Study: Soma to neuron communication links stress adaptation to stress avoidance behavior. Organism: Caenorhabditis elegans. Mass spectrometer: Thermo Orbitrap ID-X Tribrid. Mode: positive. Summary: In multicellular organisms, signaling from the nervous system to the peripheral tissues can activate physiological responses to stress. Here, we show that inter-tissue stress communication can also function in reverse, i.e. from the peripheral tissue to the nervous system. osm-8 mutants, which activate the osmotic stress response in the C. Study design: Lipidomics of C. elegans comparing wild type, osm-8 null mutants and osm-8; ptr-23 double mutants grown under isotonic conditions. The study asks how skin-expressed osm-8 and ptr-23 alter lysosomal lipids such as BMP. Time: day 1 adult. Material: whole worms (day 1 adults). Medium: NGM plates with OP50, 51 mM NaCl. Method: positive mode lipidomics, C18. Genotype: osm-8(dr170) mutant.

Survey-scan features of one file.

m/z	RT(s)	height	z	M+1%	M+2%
350.2536	469	1.1e5	-	-	-
518.2956	469	9.9e4	-	-	-
764.5223	471	1.0e5	-	-	-
478.3009	472	2.8e5	-	-	-
834.5637	472	2.3e5	1	49	-
836.5783	474	2.4e5	1	46	-
433.2542	474	1.1e5	-	-	-
724.5144	475	9.7e5	1	48	14
792.5534	475	8.5e5	1	50	16
737.5099	475	5.3e5	1	44	14
710.4751	475	4.3e5	1	44	-
696.4831	477	9.4e5	1	48	-
1483.0034	477	1.5e5	-	-	-
888.5595	477	1.2e5	-	-	-
804.5142	478	2.8e5	-	-	-
707.5698	478	1.6e5	-	-	-
454.4615	478	1.3e5	-	-	-
816.0454	478	1.1e5	-	-	-
842.5097	480	1.4e5	1	57	-
827.0372	480	1.1e5	-	-	-
816.5524	481	4.1e5	1	50	-
805.5067	481	1.7e5	-	-	-
891.6574	481	1.2e5	1	58	-
908.5392	481	1.1e5	-	-	-
852.5514	483	3.0e5	1	50	-
888.6226	483	1.6e5	-	-	-
788.2566	483	1.5e5	-	-	-
856.6048	483	1.1e5	-	-	-
698.4750	483	1.0e5	-	-	-
824.5913	484	6.6e5	1	46	20
354.3729	484	3.8e5	-	-	-
813.5383	484	2.8e5	1	56	-
532.3478	484	1.2e5	-	-	-
802.5953	487	4.3e5	1	57	-
736.4910	487	3.4e5	1	37	-
867.5855	487	1.5e5	-	-	-
844.5100	487	1.5e5	-	-	-
839.5539	489	6.9e5	1	50	-
786.5064	489	2.5e5	-	-	-
776.5195	489	2.4e5	1	47	-
993.9550	489	1.4e5	-	-	-
994.2891	489	1.2e5	-	-	-
705.5540	490	2.9e5	1	37	-
836.5792	492	2.3e5	1	43	-
314.1961	492	1.3e5	-	-	-
888.5593	494	3.5e5	1	44	-
437.3453	494	2.8e5	-	-	-
290.1961	494	2.3e5	-	-	-
393.4089	494	1.0e5	-	-	-
302.1597	494	9.7e4	-	-	-
435.3806	495	4.6e5	-	-	-
395.3882	495	2.1e5	-	-	-
750.5271	495	1.4e5	-	-	-
796.5117	495	1.3e5	-	-	-
327.1412	495	1.2e5	-	-	-
295.1512	495	1.0e5	-	-	-
353.1569	495	9.7e4	-	-	-
458.4567	495	9.7e4	-	-	-
823.6037	498	9.6e5	1	47	15
788.5431	498	2.0e5	-	-	-
428.3004	498	9.8e4	-	-	-
454.4617	500	1.2e5	-	-	-
460.3267	500	1.1e5	-	-	-
283.1149	500	1.0e5	-	-	-
790.5375	501	2.0e5	1	61	-
362.2536	501	1.5e5	-	-	-
797.5437	501	1.5e5	-	-	-
308.2066	501	1.3e5	-	-	-
427.3779	501	1.2e5	-	-	-
370.2587	501	1.0e5	-	-	-
800.5433	503	2.3e5	1	41	-
480.4773	504	4.6e5	1	40	-
818.5693	506	3.4e5	1	60	-
767.6135	506	1.6e5	-	-	-
447.3465	507	2.9e5	1	42	-
814.5953	507	2.6e5	1	54	-
686.4748	507	2.0e5	-	-	-
752.5217	507	1.9e5	1	50	-
492.4045	507	1.6e5	1	40	-
830.5272	507	1.4e5	1	57	-
410.3990	507	1.4e5	-	-	-
411.4195	509	4.9e5	1	34	-
831.5202	509	1.3e5	-	-	-
888.6219	510	8.6e5	1	54	19
839.6107	510	1.1e5	-	-	-
868.5248	510	9.8e4	-	-	-
760.5484	512	2.6e5	1	37	-
814.5589	512	1.8e5	1	46	-
800.5915	512	1.1e5	1	68	-
1398.0191	513	3.4e5	1	107	-
514.4827	513	3.0e5	1	38	-
362.2976	513	2.6e5	-	-	-
902.5750	513	2.0e5	1	62	-
502.3372	513	1.2e5	-	-	-
1348.0036	515	1.4e5	1	96	-
914.5746	516	9.7e5	1	52	16
674.4750	516	2.9e5	1	42	-
897.5479	516	1.2e5	-	-	-
724.4908	518	6.9e5	1	44	-
836.5789	518	1.4e5	1	58	-
